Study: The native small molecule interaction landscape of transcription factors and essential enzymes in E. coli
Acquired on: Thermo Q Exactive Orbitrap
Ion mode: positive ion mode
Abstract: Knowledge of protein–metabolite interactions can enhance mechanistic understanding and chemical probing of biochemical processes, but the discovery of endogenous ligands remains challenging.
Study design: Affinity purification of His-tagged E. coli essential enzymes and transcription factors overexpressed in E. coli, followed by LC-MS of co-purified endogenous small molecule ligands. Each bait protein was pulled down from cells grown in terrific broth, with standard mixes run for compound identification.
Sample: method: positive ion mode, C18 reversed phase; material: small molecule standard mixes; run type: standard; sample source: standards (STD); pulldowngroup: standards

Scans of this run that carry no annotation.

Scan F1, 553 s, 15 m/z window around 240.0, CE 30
mz,intensity
57.071,22
58.066,40
67.055,10
69.071,9
81.070,16
91.058,16
95.086,16
123.117,13
201.024,16
218.868,10
223.063,25
226.893,16
231.035,16
235.169,9
237.079,100
237.147,11
238.080,19
239.070,21

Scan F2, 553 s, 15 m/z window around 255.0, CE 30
mz,intensity
51.941,28
57.071,53
69.071,32
80.948,26
81.070,39
83.086,25
90.977,32
95.086,38
98.985,23
109.101,30
209.118,27
215.040,37
218.868,35
245.050,52
249.185,100
250.188,24
251.126,33
253.141,27

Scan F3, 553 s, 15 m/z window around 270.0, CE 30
mz,intensity
51.941,47
55.055,22
57.071,79
67.055,25
67.936,24
69.071,30
70.066,26
71.086,46
81.070,32
83.086,30
88.076,58
95.086,50
106.086,27
109.101,32
218.868,100
219.873,34
220.884,73
236.878,33

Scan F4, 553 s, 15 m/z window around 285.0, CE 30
mz,intensity
51.941,42
57.071,52
69.071,44
81.070,35
83.086,30
95.086,48
102.948,49
109.101,28
149.023,32
208.884,36
218.869,85
219.871,26
220.884,100
226.894,27
236.879,31
282.278,81
283.258,31
284.294,52

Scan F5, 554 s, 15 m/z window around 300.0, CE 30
mz,intensity
51.941,19
57.071,43
67.055,18
69.071,23
80.948,24
81.070,30
90.977,46
95.086,38
109.101,22
218.868,100
219.871,17
220.884,36
226.894,31
236.878,34
254.888,25
268.904,26
293.174,16
299.062,17

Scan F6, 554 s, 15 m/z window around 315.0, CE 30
mz,intensity
57.034,18
57.071,65
69.071,22
71.086,33
77.042,23
81.070,19
83.086,20
91.058,31
93.037,41
95.086,26
209.117,39
218.868,31
220.884,20
237.112,35
309.202,36
311.098,23
313.273,100
314.277,26

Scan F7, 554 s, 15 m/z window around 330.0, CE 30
mz,intensity
57.071,13
69.071,6
71.086,9
75.027,25
80.949,8
81.070,8
83.086,6
93.037,100
95.086,10
98.985,13
109.101,7
218.868,8
239.237,5
313.274,6
325.292,42
326.295,12
327.078,8
330.337,9

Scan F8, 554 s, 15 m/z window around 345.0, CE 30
mz,intensity
57.071,34
59.032,14
61.011,23
69.071,19
71.086,23
73.047,16
75.027,35
77.042,73
79.022,20
83.086,14
91.058,75
93.037,100
95.086,15
97.102,17
105.073,25
329.323,84
330.326,21
341.305,51

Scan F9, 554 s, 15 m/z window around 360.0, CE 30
mz,intensity
57.071,20
69.071,8
71.086,13
80.948,11
81.070,12
83.086,7
85.102,8
90.977,20
93.037,27
95.086,16
107.053,8
109.101,10
323.279,8
341.305,19
353.266,100
354.270,33
355.279,9
358.367,9

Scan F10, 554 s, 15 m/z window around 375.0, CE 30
mz,intensity
57.071,51
64.978,25
69.070,36
71.086,39
77.042,30
80.948,73
81.071,28
82.945,22
83.086,23
89.060,32
90.977,45
91.058,72
93.037,100
95.086,48
109.101,34
167.055,39
195.123,25
357.354,45

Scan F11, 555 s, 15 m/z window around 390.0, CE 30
mz,intensity
57.071,26
64.978,12
69.071,17
71.086,22
80.948,25
81.071,10
83.086,9
89.060,15
90.977,15
95.086,14
109.102,11
133.086,9
149.023,100
167.034,14
195.123,15
197.201,32
377.355,14
385.294,9

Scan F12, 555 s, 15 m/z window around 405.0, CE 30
mz,intensity
57.071,35
64.978,54
69.071,34
71.086,27
80.948,100
81.070,33
82.945,29
83.086,21
89.060,35
90.977,42
95.086,33
97.101,19
107.053,39
109.102,26
399.203,20
399.309,44
399.355,50
400.352,28
